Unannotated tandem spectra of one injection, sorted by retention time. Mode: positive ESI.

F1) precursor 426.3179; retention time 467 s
Mass	norm. int.
426.3199	1.000
417.3128	0.181
162.9471	0.163
264.2715	0.145
222.0227	0.047
184.0717	0.033
404.3203	0.026
86.0996	0.022
240.0362	0.019
136.9334	0.019
180.9597	0.016
404.3404	0.013
118.9259	0.012
409.3857	0.012

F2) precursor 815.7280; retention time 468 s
Mass	norm. int.
184.0745	1.000
185.0770	0.343
186.0791	0.125
797.6794	0.093
813.0729	0.066
125.0005	0.027

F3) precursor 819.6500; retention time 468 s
Mass	norm. int.
819.6583	1.000
761.5872	0.199
184.0749	0.075
760.6120	0.067
790.1110	0.042
636.6184	0.020
604.5955	0.020
612.6027	0.017
185.0784	0.014
630.6229	0.014
586.5801	0.013
630.5966	0.011
817.0642	0.008
817.0309	0.008

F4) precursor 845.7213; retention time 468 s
Mass	norm. int.
787.6649	1.000
184.0739	0.193
845.7194	0.142

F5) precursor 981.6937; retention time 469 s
Mass	norm. int.
787.6685	1.000
981.6884	0.234
184.0732	0.137

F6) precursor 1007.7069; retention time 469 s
Mass	norm. int.
813.6834	1.000
1007.7128	0.200
184.0735	0.132

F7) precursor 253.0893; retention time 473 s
Mass	norm. int.
195.0368	1.000
116.9693	0.719
59.0638	0.430
253.0907	0.129
134.9787	0.064
114.9532	0.027
152.9900	0.027
88.9387	0.026

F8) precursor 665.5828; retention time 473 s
Mass	norm. int.
665.5860	1.000
59.0632	0.254
648.5670	0.189
630.5663	0.187
497.2806	0.166
647.6093	0.159
630.5110	0.147
553.3327	0.138
609.4170	0.096
339.3039	0.072
656.8975	0.060
648.5398	0.060
340.2899	0.058
496.2818	0.052

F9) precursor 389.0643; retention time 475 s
Mass	norm. int.
195.0366	1.000
116.9683	0.280
371.0544	0.208
389.0657	0.067
134.9793	0.042

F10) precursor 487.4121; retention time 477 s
Mass	norm. int.
487.4150	1.000
427.3564	0.896
427.0104	0.800
165.0911	0.591
203.1074	0.328
445.3672	0.260
232.9835	0.250
429.3800	0.213
324.9026	0.199
231.1379	0.140
177.0914	0.116
263.1652	0.108
429.3505	0.103
189.0910	0.100

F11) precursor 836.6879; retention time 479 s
Mass	norm. int.
777.5954	1.000
653.6028	0.543
652.6003	0.107
776.5923	0.104
184.0743	0.045
833.9853	0.033

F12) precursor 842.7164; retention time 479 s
Mass	norm. int.
784.5867	1.000
184.0738	0.977
835.6737	0.127
836.6764	0.127
824.6660	0.093
604.6147	0.087
766.6346	0.086
766.6650	0.083
653.6171	0.077
777.5932	0.075
790.6084	0.074
786.5726	0.074
839.9966	0.071
776.6203	0.070

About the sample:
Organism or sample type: Homo sapiens
Sample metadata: method: QTOF positive mode; clinical group: treatment-resistant depression; treatment: electroconvulsive therapy; material: blood plasma; time: about 3 weeks, before tenth ECT
Title: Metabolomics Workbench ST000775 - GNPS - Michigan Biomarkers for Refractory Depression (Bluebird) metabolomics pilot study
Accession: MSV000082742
